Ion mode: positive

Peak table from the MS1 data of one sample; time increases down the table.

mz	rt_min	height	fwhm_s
520.478	15.24	7.4e1	6
782.573	15.24	6.0e1	7
674.675	15.24	5.6e1	4
563.523	15.24	5.1e1	5
730.761	15.24	1.1e1	4
630.605	15.25	6.5e1	5
650.642	15.25	6.4e1	3
470.468	15.25	4.4e1	6
113.969	15.25	3.8e1	14
188.971	15.25	3.3e1	4
155.001	15.25	2.4e1	4
484.472	15.25	5.8e1	3
243.886	15.25	4.1e1	3
686.646	15.25	3.0e1	4
627.643	15.25	1.7e1	6
537.521	15.26	6.8e1	4
614.576	15.26	5.7e1	4
146.983	15.26	3.4e1	9
471.331	15.27	6.7e1	3
506.472	15.27	6.4e1	5
607.608	15.27	5.2e1	7
111.280	15.27	2.3e1	14
623.624	15.28	4.7e1	4
671.621	15.28	2.4e1	4
516.488	15.28	2.3e1	5
615.557	15.29	3.6e1	5
110.523	15.29	2.5e1	3
616.578	15.30	7.4e1	6
549.526	15.30	6.2e1	4
188.977	15.30	2.6e1	6
241.904	15.30	2.1e1	3
620.628	15.31	9.1e1	4
563.532	15.31	7.0e1	3
559.139	15.31	4.9e1	3
456.488	15.31	2.1e1	4
623.635	15.32	6.1e1	6
478.436	15.32	3.5e1	5
714.686	15.32	3.2e1	5
532.489	15.33	8.0e1	11
115.969	15.33	2.8e1	12
496.483	15.34	8.6e1	4
145.957	15.34	6.0e1	12
670.634	15.34	4.0e1	5
720.712	15.34	3.1e1	3
635.623	15.35	5.9e1	3
595.570	15.35	4.9e1	5
114.019	15.35	3.9e1	12
582.580	15.36	7.9e1	3
661.624	15.36	3.9e1	5
146.978	15.36	3.7e1	5
101.012	15.36	3.4e1	5
693.710	15.37	2.4e1	6
686.670	15.38	4.6e1	3
547.502	15.38	4.0e1	4
165.983	15.38	1.7e1	9
523.508	15.39	6.2e1	11
660.643	15.41	7.0e1	3
158.972	15.41	3.9e1	4
643.615	15.41	3.0e1	3
667.683	15.41	2.5e1	3
724.645	15.41	2.1e1	5
650.645	15.42	7.3e1	3
677.657	15.42	3.2e1	3
541.545	15.42	5.1e1	5
611.622	15.42	3.9e1	4
716.679	15.42	3.1e1	6
101.017	15.42	2.0e1	5
757.500	15.42	1.8e1	4
646.624	15.43	8.8e1	10
498.497	15.43	7.5e1	6
703.674	15.43	3.2e1	5
113.517	15.43	2.1e1	6
521.487	15.44	5.0e1	7
676.673	15.45	7.2e1	7
146.985	15.45	4.7e1	4
651.674	15.46	4.5e1	4
644.613	15.47	7.6e1	5
506.481	15.47	6.8e1	5
509.495	15.47	4.9e1	5
115.968	15.47	2.0e1	8
650.655	15.47	9.1e1	6
565.556	15.47	7.7e1	6
589.562	15.49	5.8e1	5
695.749	15.50	1.7e1	5
563.521	15.51	6.5e1	4
639.648	15.51	3.9e1	8
637.657	15.52	4.9e1	7
700.675	15.52	3.8e1	5
494.474	15.53	8.2e1	8
154.986	15.53	1.9e1	6
484.487	15.53	6.2e1	2
456.457	15.53	3.5e1	6
690.699	15.54	6.0e1	6
555.579	15.54	5.8e1	5
633.611	15.54	5.3e1	4
354.922	15.54	1.5e1	4
498.506	15.55	8.9e1	9
637.639	15.55	6.7e1	5
642.607	15.55	5.4e1	7
656.679	15.55	4.3e1	3
497.490	15.56	4.9e1	6
505.459	15.57	2.4e1	4
708.739	15.58	3.6e1	5
158.967	15.58	3.1e1	5
599.602	15.58	3.4e1	4
531.452	15.58	2.5e1	7
470.462	15.59	4.4e1	6
567.558	15.60	7.7e1	7
480.461	15.60	4.4e1	4
728.692	15.60	2.9e1	5
482.480	15.61	6.0e1	4
643.605	15.61	3.4e1	4
114.019	15.61	2.4e1	3
145.959	15.62	4.8e1	5
101.013	15.63	2.7e1	7
505.448	15.63	2.6e1	5
659.610	15.64	3.1e1	3
555.543	15.64	5.5e1	6
537.531	15.65	7.5e1	5
637.628	15.65	6.8e1	8
527.528	15.65	5.3e1	6
625.654	15.66	5.9e1	5
591.576	15.67	8.9e1	7
642.594	15.67	6.1e1	9
483.484	15.67	2.9e1	5
103.958	15.67	2.3e1	9
142.989	15.69	3.1e1	3
158.971	15.69	4.1e1	7
718.693	15.69	3.6e1	3
640.552	15.69	2.7e1	4
631.591	15.70	5.6e1	5
581.584	15.71	9.1e1	5
469.458	15.71	2.0e1	5
511.513	15.72	5.0e1	9
545.450	15.72	2.6e1	6
521.482	15.74	3.9e1	6
284.920	15.74	2.9e1	4
619.597	15.75	7.6e1	5
686.644	15.75	5.7e1	5
111.517	15.75	8.9e1	3
663.668	15.75	5.7e1	8
603.572	15.77	6.2e1	9
680.687	15.77	5.7e1	3
653.668	15.77	3.7e1	5
525.521	15.78	6.1e1	5
665.680	15.78	5.1e1	7
100.012	15.78	3.0e1	7
223.994	15.79	8.8e1	3
577.557	15.80	9.0e1	4
572.522	15.80	7.8e1	4
651.641	15.80	5.3e1	6
146.983	15.80	5.2e1	11
539.543	15.80	8.3e1	7
672.635	15.80	7.2e1	4
158.967	15.80	4.5e1	6
478.440	15.80	3.5e1	4
100.016	15.80	3.0e1	4
614.555	15.82	8.5e1	5
112.518	15.82	7.8e1	8
716.719	15.82	3.9e1	6
498.511	15.84	7.7e1	5
146.978	15.84	4.3e1	4
551.544	15.85	8.6e1	5
704.707	15.86	6.4e1	3
559.470	15.86	3.3e1	5
520.485	15.87	9.1e1	7
623.620	15.87	6.9e1	6
492.446	15.87	5.4e1	4
591.567	15.88	8.3e1	6
142.986	15.88	3.1e1	4
575.538	15.89	7.0e1	6
587.538	15.89	5.2e1	4
631.598	15.90	6.2e1	4
647.631	15.90	5.2e1	4
702.661	15.90	4.8e1	5
139.988	15.91	5.3e1	3
645.616	15.91	4.7e1	5
517.458	15.91	2.6e1	5
144.988	15.91	9.1e1	4
718.703	15.91	5.3e1	5
497.488	15.91	3.4e1	5
729.702	15.91	2.2e1	5
652.538	15.91	2.1e1	4
786.759	15.91	1.4e1	3
579.552	15.92	8.6e1	4
486.507	15.92	3.5e1	5
494.815	15.92	2.7e1	4
557.450	15.92	2.3e1	4
100.013	15.93	3.2e1	6
617.588	15.94	6.8e1	4
518.450	15.94	4.1e1	2
672.637	15.95	8.1e1	6
637.629	15.95	5.3e1	5
145.958	15.95	4.0e1	8
732.727	15.95	3.5e1	3
102.087	15.95	2.8e1	8
454.432	15.95	2.8e1	7
141.000	15.96	5.9e1	7
226.958	15.96	6.6e1	7
243.881	15.96	2.2e1	8
761.639	15.96	1.5e1	4
609.622	15.97	7.5e1	9
577.535	15.98	6.9e1	8
139.987	15.98	5.6e1	3
482.466	15.98	5.5e1	7
698.661	15.98	4.4e1	3
545.485	15.98	3.9e1	4
103.959	15.98	2.8e1	6
464.413	15.98	2.4e1	4
677.672	15.99	3.8e1	5
188.973	15.99	2.2e1	3
704.703	16.00	6.4e1	5
523.504	16.00	5.5e1	4
615.577	16.00	5.3e1	7
530.454	16.01	2.8e1	7
729.724	16.01	2.6e1	5
575.536	16.02	7.9e1	4
136.018	16.02	1.6e1	4
678.682	16.02	7.8e1	5
605.575	16.02	7.8e1	7
146.983	16.02	4.9e1	8
513.507	16.02	4.2e1	5
625.642	16.03	6.4e1	5
706.742	16.03	4.1e1	3
226.954	16.04	8.6e1	5
143.964	16.04	6.1e1	7
701.626	16.04	2.6e1	6
642.601	16.05	8.0e1	5
718.691	16.05	4.1e1	5
539.533	16.06	6.8e1	3
482.479	16.06	5.7e1	7
673.629	16.06	5.5e1	4
665.665	16.06	5.2e1	5
543.573	16.06	2.4e1	4
633.619	16.07	8.2e1	5
696.605	16.07	3.4e1	4
112.520	16.07	3.2e1	5
643.579	16.08	3.9e1	3
586.541	16.09	7.9e1	4
575.501	16.09	4.8e1	3
623.630	16.10	8.9e1	5
480.446	16.10	3.7e1	5
634.898	16.10	1.9e1	6
688.679	16.12	7.6e1	4
496.493	16.13	8.9e1	5
745.718	16.13	1.9e1	5
600.550	16.13	7.5e1	5
523.497	16.13	5.5e1	5
141.000	16.13	4.5e1	6
103.960	16.13	2.7e1	6
186.985	16.14	7.0e1	4
681.668	16.14	3.4e1	4
754.679	16.15	1.7e1	3
136.018	16.15	1.4e1	3
583.587	16.16	8.0e1	6
158.969	16.16	5.8e1	23
671.643	16.16	4.1e1	4
546.504	16.17	8.2e1	4
647.636	16.17	6.5e1	5
625.630	16.17	5.6e1	3
693.702	16.17	4.2e1	6
740.723	16.17	3.7e1	6
619.599	16.18	8.5e1	5
688.669	16.18	7.7e1	8
100.509	16.18	5.3e1	11
710.687	16.18	3.1e1	6
494.472	16.18	7.5e1	5
680.670	16.18	6.6e1	6
143.965	16.18	6.4e1	5
605.579	16.19	9.0e1	6
102.089	16.19	3.9e1	4
633.605	16.20	7.9e1	6
563.546	16.21	6.9e1	4
421.324	16.21	2.3e1	4
488.430	16.21	1.9e1	4
628.581	16.22	7.8e1	2
141.966	16.23	8.0e1	8
642.596	16.23	7.2e1	8
541.573	16.23	4.0e1	3
103.959	16.23	2.6e1	4
558.483	16.24	3.9e1	5
492.454	16.24	3.4e1	4
113.017	16.24	2.6e1	5
129.990	16.24	2.6e1	7
704.685	16.24	6.0e1	3
112.516	16.24	2.9e1	15
525.519	16.25	6.0e1	5
645.585	16.25	4.8e1	4
454.436	16.25	2.6e1	5
631.537	16.25	2.4e1	5
549.512	16.26	6.6e1	5
724.662	16.26	3.7e1	4
557.554	16.26	3.7e1	3
532.489	16.27	6.5e1	3
511.498	16.27	4.0e1	4
520.491	16.28	7.9e1	8
494.470	16.28	6.1e1	3
634.874	16.28	2.5e1	5
714.693	16.29	4.3e1	6
504.441	16.29	3.6e1	5
627.552	16.29	2.8e1	3
635.624	16.29	7.2e1	5
551.528	16.30	7.7e1	6
146.986	16.30	6.4e1	6
139.987	16.30	3.2e1	4
466.434	16.31	3.5e1	4
223.991	16.31	3.1e1	4
145.954	16.31	2.0e1	4
111.519	16.32	3.1e1	3
603.575	16.33	7.3e1	13
691.721	16.33	3.5e1	4
103.957	16.33	2.8e1	4
326.874	16.34	3.0e1	5
595.584	16.35	8.7e1	4
147.936	16.35	2.3e1	6
143.967	16.35	5.5e1	9
480.450	16.35	4.7e1	4
534.492	16.36	7.9e1	6
661.649	16.38	5.3e1	7
569.646	16.38	2.4e1	3
672.658	16.39	8.2e1	6
563.531	16.39	7.2e1	4
670.608	16.39	5.0e1	6
881.637	16.39	3.5e1	4
679.744	16.39	2.1e1	6
710.669	16.40	3.3e1	3
487.364	16.40	3.0e1	4
486.504	16.40	2.7e1	3
607.596	16.40	8.2e1	7
577.560	16.40	7.7e1	4
110.024	16.40	2.9e1	7
666.648	16.41	7.4e1	3
611.602	16.41	6.7e1	7
556.578	16.41	6.4e1	3
589.524	16.41	5.8e1	5
561.500	16.41	5.1e1	4
730.713	16.41	4.1e1	3
707.509	16.41	2.1e1	4
838.560	16.41	1.8e1	4
619.596	16.42	8.8e1	7
676.664	16.42	8.7e1	2
532.483	16.42	6.2e1	5
659.631	16.42	5.0e1	8
708.719	16.42	3.9e1	4
600.544	16.43	7.3e1	3
651.650	16.43	6.2e1	6
146.983	16.43	5.5e1	4
497.487	16.43	3.4e1	6
326.872	16.43	2.4e1	4
517.424	16.43	2.0e1	5
633.613	16.44	8.7e1	5
614.556	16.44	6.4e1	5
509.493	16.44	5.2e1	6
571.596	16.44	2.8e1	2
695.700	16.44	2.7e1	4
102.082	16.45	4.7e1	7
714.668	16.45	3.4e1	4
605.572	16.46	9.0e1	4
603.557	16.46	6.6e1	4
555.537	16.46	5.2e1	5
566.889	16.46	4.7e1	4
730.693	16.46	4.4e1	4
103.956	16.46	2.6e1	6
569.615	16.47	4.6e1	3
508.487	16.48	7.7e1	9
397.330	16.48	7.6e1	3
519.447	16.48	3.0e1	9
571.471	16.48	2.9e1	6
678.692	16.49	8.6e1	4
430.922	16.49	7.8e1	6
615.139	16.49	3.4e1	2
496.491	16.50	7.6e1	3
673.649	16.50	3.6e1	4
407.305	16.50	2.2e1	6
341.252	16.51	2.7e1	4
498.494	16.51	5.4e1	6
685.429	16.51	2.7e1	10
668.625	16.52	5.8e1	6
110.021	16.53	2.1e1	7
623.621	16.54	7.6e1	4
441.318	16.54	2.5e1	5
741.831	16.54	2.3e1	6
628.591	16.55	8.4e1	3
537.518	16.55	6.2e1	6
555.560	16.55	5.8e1	4
535.490	16.55	5.6e1	4
558.501	16.55	4.9e1	5
713.633	16.55	1.9e1	3
621.607	16.56	8.8e1	4
182.986	16.56	2.5e1	5
577.538	16.57	8.1e1	3
470.469	16.57	3.7e1	4
605.571	16.59	9.0e1	8
656.577	16.59	5.1e1	6
103.959	16.59	2.8e1	5
565.536	16.60	7.8e1	6
551.518	16.61	8.6e1	5
597.595	16.61	5.4e1	5
694.716	16.61	5.2e1	5
543.460	16.61	3.5e1	5
